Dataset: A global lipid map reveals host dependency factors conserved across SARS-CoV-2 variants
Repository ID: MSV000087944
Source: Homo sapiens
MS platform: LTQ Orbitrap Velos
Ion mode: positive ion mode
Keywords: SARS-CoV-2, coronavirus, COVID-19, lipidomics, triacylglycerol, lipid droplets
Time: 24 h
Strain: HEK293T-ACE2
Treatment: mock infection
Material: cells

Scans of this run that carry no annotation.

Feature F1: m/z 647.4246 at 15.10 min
big peaks [above 20% of base peak]:
479.2351 647.4321
mid-size peaks [5-20%]:
423.1549 535.2529 591.3329 629.5906
small peaks [below 5%]:
379.4091 480.2533 536.2073 585.5952 587.5980 611.4874 628.5867 630.6105

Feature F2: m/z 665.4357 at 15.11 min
big peaks [above 20% of base peak]:
184.0387 609.2845 647.4445
mid-size peaks [5-20%]:
553.3325 591.3785
small peaks [below 5%]:
185.0578 552.2968 605.6417 607.4589 648.5781

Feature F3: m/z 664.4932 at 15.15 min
big peaks [above 20% of base peak]:
184.0279 608.4252
mid-size peaks [5-20%]:
552.4055 607.6072 646.5652
small peaks [below 5%]:
551.3058 606.8299 609.0814 645.8497 647.6702

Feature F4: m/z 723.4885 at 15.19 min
big peaks [above 20% of base peak]:
704.7688 705.5673 706.5590
mid-size peaks [5-20%]:
184.0301 364.2084 365.2728 582.5500 660.6708 661.6641 663.5092 664.5228 665.5713 677.3887 704.0064

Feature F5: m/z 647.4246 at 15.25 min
big peaks [above 20% of base peak]:
423.1639 479.2114 535.2611 591.3093 629.5786
mid-size peaks [5-20%]:
379.2624 587.5616 611.6042 628.5858
small peaks [below 5%]:
367.1169 480.2893 536.4487 559.5934 630.5499

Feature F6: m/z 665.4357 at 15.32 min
big peaks [above 20% of base peak]:
184.0741 495.2689 496.2710 497.2783 535.3004 552.3348 553.3387 591.3617 609.4061 647.4251
mid-size peaks [5-20%]:
185.0779 440.2099 479.2359 511.2657

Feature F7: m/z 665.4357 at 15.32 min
big peaks [above 20% of base peak]:
608.7984 609.5397 647.4534
mid-size peaks [5-20%]:
553.3046 591.3758
small peaks [below 5%]:
184.0723 535.3158 552.3710 553.9824 607.7759 623.1918 629.6397 648.4874

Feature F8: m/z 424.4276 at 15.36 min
big peaks [above 20% of base peak]:
406.3109
mid-size peaks [5-20%]:
294.1607 324.2461 336.3050 364.2203 367.1640 368.1637 369.1717 388.2852 407.3390
small peaks [below 5%]:
109.0618 365.2354 366.1594 392.3046

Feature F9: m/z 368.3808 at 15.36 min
big peaks [above 20% of base peak]:
285.2995 368.3810
mid-size peaks [5-20%]:
284.2961 286.3026

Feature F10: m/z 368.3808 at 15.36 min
big peaks [above 20% of base peak]:
284.2963 285.2926 286.2641
mid-size peaks [5-20%]:
368.3802

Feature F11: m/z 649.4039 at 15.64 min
big peaks [above 20% of base peak]:
537.2158 593.2721
small peaks [below 5%]:
591.7894 594.0889 630.6290 631.5159

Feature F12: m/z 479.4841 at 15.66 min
big peaks [above 20% of base peak]:
109.0817 111.1005 123.1237 125.0704 137.0555 151.1249 165.0948 193.1401 419.2292 443.4449 460.5443 461.4167
mid-size peaks [5-20%]:
179.1227 191.0996

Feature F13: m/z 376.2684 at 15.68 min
big peaks [above 20% of base peak]:
294.3226 358.3368
mid-size peaks [5-20%]:
163.1781 169.1097 251.2785 278.1451 295.2427 316.2454 318.3131 320.2566 330.1791 331.3343 334.2278 359.3550

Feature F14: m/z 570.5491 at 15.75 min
big peaks [above 20% of base peak]:
225.1397 254.2660 272.2620
mid-size peaks [5-20%]:
121.0179 123.0719 135.0448 137.0589 149.0799 207.2530 271.3250 328.3743 496.5382 552.5090
small peaks [below 5%]:
151.1366

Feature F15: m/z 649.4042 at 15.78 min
big peaks [above 20% of base peak]:
593.2706
mid-size peaks [5-20%]:
537.3315
small peaks [below 5%]:
536.6074 589.6573 591.8592 630.6167 631.4906

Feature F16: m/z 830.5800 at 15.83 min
big peaks [above 20% of base peak]:
812.7190
mid-size peaks [5-20%]:
184.1156 570.7504 588.5262 742.6364 743.5344 768.6056 770.8061 771.6830 786.8254 794.8216 795.5307 811.6221 813.6688

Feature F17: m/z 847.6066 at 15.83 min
big peaks [above 20% of base peak]:
787.7939 828.9038 829.7668
mid-size peaks [5-20%]:
282.9795 433.1262 604.6071 675.4905 717.4556 741.6212 746.6071 755.4318 789.7857 811.7077 830.7228

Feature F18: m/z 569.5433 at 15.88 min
big peaks [above 20% of base peak]:
134.1578 159.1139 209.1552 225.1688 231.2121 254.2859 271.2114 496.5767 526.4727 552.9803
mid-size peaks [5-20%]:
121.0795 137.0927 330.3648 514.6004

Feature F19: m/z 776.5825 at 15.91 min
big peaks [above 20% of base peak]:
184.0150 504.3294 522.3089
mid-size peaks [5-20%]:
758.6042
small peaks [below 5%]:
505.0503 716.4678 717.4747 740.6277 757.5518

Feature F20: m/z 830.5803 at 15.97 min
big peaks [above 20% of base peak]:
770.5924 812.7033 813.8398
mid-size peaks [5-20%]:
184.0818 570.5707 669.1210 756.7229 768.9109 771.3604 772.6211 785.5287 786.9934 794.6856 811.6064

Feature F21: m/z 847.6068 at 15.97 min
big peaks [above 20% of base peak]:
120.9665 222.0143 283.0204 284.0230
mid-size peaks [5-20%]:
95.0859 184.0739 223.0178 285.0236 474.8356 565.5065 574.8427 626.5198 648.5060 829.6697

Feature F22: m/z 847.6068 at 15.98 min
big peaks [above 20% of base peak]:
221.9484 283.0433 787.7253 829.0246 829.7615
mid-size peaks [5-20%]:
563.8906 565.7091 603.5815 745.9006 759.7066 785.9186 789.6392 811.7457 830.7591

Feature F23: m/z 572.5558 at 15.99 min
big peaks [above 20% of base peak]:
225.1382 226.2138 255.3096 272.3231 273.3123 572.5568
mid-size peaks [5-20%]:
123.1474 135.0906 149.0938 254.2930 328.3024 329.3300 497.5504 554.4662

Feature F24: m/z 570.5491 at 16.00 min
big peaks [above 20% of base peak]:
225.1721 254.2748 272.3008
mid-size peaks [5-20%]:
121.1331 123.1199 135.0316 149.0965 271.2466 496.4802
small peaks [below 5%]:
137.1315 153.1198 163.1647 207.2348 552.3844

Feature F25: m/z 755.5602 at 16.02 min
big peaks [above 20% of base peak]:
184.0741
mid-size peaks [5-20%]:
185.0777 570.5492
small peaks [below 5%]:
109.1016 125.0004 184.1028 225.2223 272.2975 346.3326 359.3286

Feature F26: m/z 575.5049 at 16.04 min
big peaks [above 20% of base peak]:
95.0858 97.1015 109.1016 121.1017 123.1172 135.1174 313.2750 575.5024
mid-size peaks [5-20%]:
93.0703 107.0859 111.1172 137.1330 149.1331 265.2537

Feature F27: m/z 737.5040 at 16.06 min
big peaks [above 20% of base peak]:
184.0612 227.1338 255.1881 719.5112
mid-size peaks [5-20%]:
228.1397 256.2410 595.9191 596.6274 676.6229 677.6021 701.6201 718.5159 720.5330
small peaks [below 5%]:
691.6609

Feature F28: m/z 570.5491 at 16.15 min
big peaks [above 20% of base peak]:
225.1278 254.2864 272.2625
mid-size peaks [5-20%]:
121.1503 123.0552 135.0619 149.1211 207.2489 271.2767 328.3520 496.5221
small peaks [below 5%]:
137.1463 151.1229 552.5658

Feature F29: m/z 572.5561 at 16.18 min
big peaks [above 20% of base peak]:
225.1523 226.1727 254.1894 255.2632 272.2886 273.2528 497.5511
mid-size peaks [5-20%]:
121.0269 123.0570 135.0534 149.0732 274.3070 328.3308 329.3152

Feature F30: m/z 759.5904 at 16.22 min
big peaks [above 20% of base peak]:
618.6281 740.8699 741.7088
mid-size peaks [5-20%]:
574.6222 671.6141 681.5607 685.4872 697.6951 699.5555 713.6397 716.5391 723.7583 724.8242 742.5905

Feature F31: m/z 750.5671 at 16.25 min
big peaks [above 20% of base peak]:
184.0104 496.3758
mid-size peaks [5-20%]:
478.4012 495.7253 565.5288 732.5754
small peaks [below 5%]:
524.3790 563.6903 564.5760 567.6102 690.7531 691.4959 731.6039 733.6670

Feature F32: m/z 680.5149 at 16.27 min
big peaks [above 20% of base peak]:
184.0742 185.0778
mid-size peaks [5-20%]:
186.0785
small peaks [below 5%]:
125.0004 550.3177 606.3823

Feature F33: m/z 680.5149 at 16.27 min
big peaks [above 20% of base peak]:
184.0037 185.0058 662.4156
mid-size peaks [5-20%]:
186.0210
small peaks [below 5%]:
606.3908 608.3936 624.4557 663.4441

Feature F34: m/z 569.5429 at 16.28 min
big peaks [above 20% of base peak]:
225.1783 254.2904 272.2793
mid-size peaks [5-20%]:
121.1527 135.0901 137.1764 149.1342 328.3579 496.6613 514.5076
small peaks [below 5%]:
123.1079 172.2112 187.1909 283.1998

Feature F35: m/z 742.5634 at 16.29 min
big peaks [above 20% of base peak]:
184.1119 723.6565 724.6305 725.6633
mid-size peaks [5-20%]:
514.3348 570.0704 570.7666 605.6804 681.7507 682.5027 684.6306 696.6620 697.5703 706.4205

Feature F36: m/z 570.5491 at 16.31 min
big peaks [above 20% of base peak]:
225.1859 254.2950 272.2784
mid-size peaks [5-20%]:
123.1176 135.0603 149.0751 226.2178 273.3022 328.3178 496.5946
small peaks [below 5%]:
137.1656 158.1691 207.2036 255.2849

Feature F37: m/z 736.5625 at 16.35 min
big peaks [above 20% of base peak]:
104.1074 184.0741
mid-size peaks [5-20%]:
311.2593 595.4733 718.5187
small peaks [below 5%]:
95.0859 121.1018 125.0002 185.0784 199.1700 258.1108 283.2648 339.2915 340.2964

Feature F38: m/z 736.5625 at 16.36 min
big peaks [above 20% of base peak]:
184.0492 595.4509 678.5764 718.5652
mid-size peaks [5-20%]:
340.2513 551.6257 676.6443 677.8378 717.7040 719.6205
small peaks [below 5%]:
339.3156 673.7778 700.6702 701.6653

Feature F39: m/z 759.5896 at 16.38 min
big peaks [above 20% of base peak]:
700.5391 741.7053
mid-size peaks [5-20%]:
450.3228 532.3243 573.5425 688.9995 695.7812 699.6548 701.4789 703.1797 723.0078 723.8613 740.7484 742.6763

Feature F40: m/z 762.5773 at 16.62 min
big peaks [above 20% of base peak]:
184.0146 550.3574 577.5991 621.4626 704.6168 744.7195
mid-size peaks [5-20%]:
522.3011 563.6000 661.6511 699.5094 702.5294 703.7106 726.8499 743.6841

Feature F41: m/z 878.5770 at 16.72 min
big peaks [above 20% of base peak]:
819.5712 859.9235 860.7663
mid-size peaks [5-20%]:
630.6755 671.5415 726.7503 746.7361 790.3446 815.8576 818.6072 820.6192 842.7781 843.7811 861.5441

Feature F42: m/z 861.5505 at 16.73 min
big peaks [above 20% of base peak]:
601.5332 842.9369 843.7448
mid-size peaks [5-20%]:
283.0895 676.7025 731.5016 773.5428 799.6628 800.8965 801.6984 803.5751 817.8040 825.6848 844.8931

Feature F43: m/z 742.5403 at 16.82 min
big peaks [above 20% of base peak]:
183.9823
mid-size peaks [5-20%]:
682.7422 683.4494 723.6999 724.6503
small peaks [below 5%]:
494.4594 681.8387 684.4481 696.8953

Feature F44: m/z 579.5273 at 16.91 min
big peaks [above 20% of base peak]:
239.2308 240.2209 247.2390 248.2414 265.2531 266.2709 321.2841 322.3124 504.5482
mid-size peaks [5-20%]:
123.1509 135.0137 149.1327 151.1288 267.2817

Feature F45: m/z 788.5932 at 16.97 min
big peaks [above 20% of base peak]:
184.0744
mid-size peaks [5-20%]:
185.0780 227.2008 307.2639
small peaks [below 5%]:
109.1014 186.0779 205.8221 393.7970 450.2921 476.3116 538.3538 602.5417 677.9014 770.6878

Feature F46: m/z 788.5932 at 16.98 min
big peaks [above 20% of base peak]:
184.0188 647.5588 728.4294 770.5790
mid-size peaks [5-20%]:
450.4652 476.4758 589.5220 602.5450 603.5613 710.6447 729.4731 742.6997 752.8171 771.6611

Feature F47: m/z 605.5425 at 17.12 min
big peaks [above 20% of base peak]:
248.2199 265.2084 266.2508 267.2501 322.2780 531.6315
mid-size peaks [5-20%]:
135.1212 247.1851 249.2430 321.3153 323.2935 530.5595 549.5089 587.5352

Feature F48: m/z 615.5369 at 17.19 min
big peaks [above 20% of base peak]:
313.2494 327.2635 339.3677 345.2747 359.3153 597.5048 615.5287
mid-size peaks [5-20%]:
173.1364 191.2311 239.2081 271.2552 285.2409 353.3765 596.5533

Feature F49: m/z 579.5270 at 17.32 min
big peaks [above 20% of base peak]:
239.2307 240.1986 265.2197 266.2483 321.2557 322.3052 504.5268
mid-size peaks [5-20%]:
135.0686 149.1746 238.2890 247.2505 248.2296 267.2664 323.2780

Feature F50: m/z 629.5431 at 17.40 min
big peaks [above 20% of base peak]:
341.3377 342.3189 343.3091
mid-size peaks [5-20%]:
265.2239 270.2159 291.2547 347.3029
small peaks [below 5%]:
203.2134 204.1488 269.2747 271.3019 321.3414 555.5796 611.5854

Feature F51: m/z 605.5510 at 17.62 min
big peaks [above 20% of base peak]:
95.0858 97.1015 109.1016 605.5491
mid-size peaks [5-20%]:
96.0892 111.1173 121.1017 123.1173 135.1174 137.1330 149.1331 247.2432 265.2539 267.2695

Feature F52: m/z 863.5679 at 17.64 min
big peaks [above 20% of base peak]:
603.6315 678.5880 807.4500 844.6708 845.7057
mid-size peaks [5-20%]:
677.7817 729.7822 733.4701 751.4759 803.7610 805.4374 806.4437 827.8015 828.7990

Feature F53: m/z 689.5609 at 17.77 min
big peaks [above 20% of base peak]:
184.0175 548.5139
mid-size peaks [5-20%]:
185.0151 547.4828 670.7701 671.6395
small peaks [below 5%]:
629.5537 630.5277 631.5159 653.5642 672.5909

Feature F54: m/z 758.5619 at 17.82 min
big peaks [above 20% of base peak]:
184.0012 185.0287
mid-size peaks [5-20%]:
186.0231 699.5324 740.6240
small peaks [below 5%]:
697.8266 698.6837 739.6627

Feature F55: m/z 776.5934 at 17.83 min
big peaks [above 20% of base peak]:
577.5385 591.5088 603.5851 758.5987
mid-size peaks [5-20%]:
183.9716 590.5950 592.1862 635.6077 716.6459 759.6121
small peaks [below 5%]:
593.5526 717.6245 733.5742 744.6945

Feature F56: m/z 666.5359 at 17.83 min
big peaks [above 20% of base peak]:
184.0741 185.0777
mid-size peaks [5-20%]:
186.0786
small peaks [below 5%]:
124.9999 184.1031

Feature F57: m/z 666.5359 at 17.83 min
big peaks [above 20% of base peak]:
184.0122 184.9851
mid-size peaks [5-20%]:
186.0293 648.6804
small peaks [below 5%]:
427.4284 610.4610 647.8555

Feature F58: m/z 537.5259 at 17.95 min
big peaks [above 20% of base peak]:
263.3311 281.3375 297.3415 477.3454 519.4723
mid-size peaks [5-20%]:
123.0992 141.1520 155.1889 169.1906 183.1476 481.2137 501.5335 518.5677 520.4798

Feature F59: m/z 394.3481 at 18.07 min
big peaks [above 20% of base peak]:
322.2543 323.3202 334.3770 376.3321
mid-size peaks [5-20%]:
106.1279 134.1221 273.0822 274.0277 292.2309 312.3545 319.3517 336.1369 358.3726 377.2136

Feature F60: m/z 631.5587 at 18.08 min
big peaks [above 20% of base peak]:
163.1065 189.1207 271.3177 289.2331 290.2384 340.3687 341.3559 345.2821 346.2725 347.2946 557.5926 613.6333
mid-size peaks [5-20%]:
145.1029 291.3081
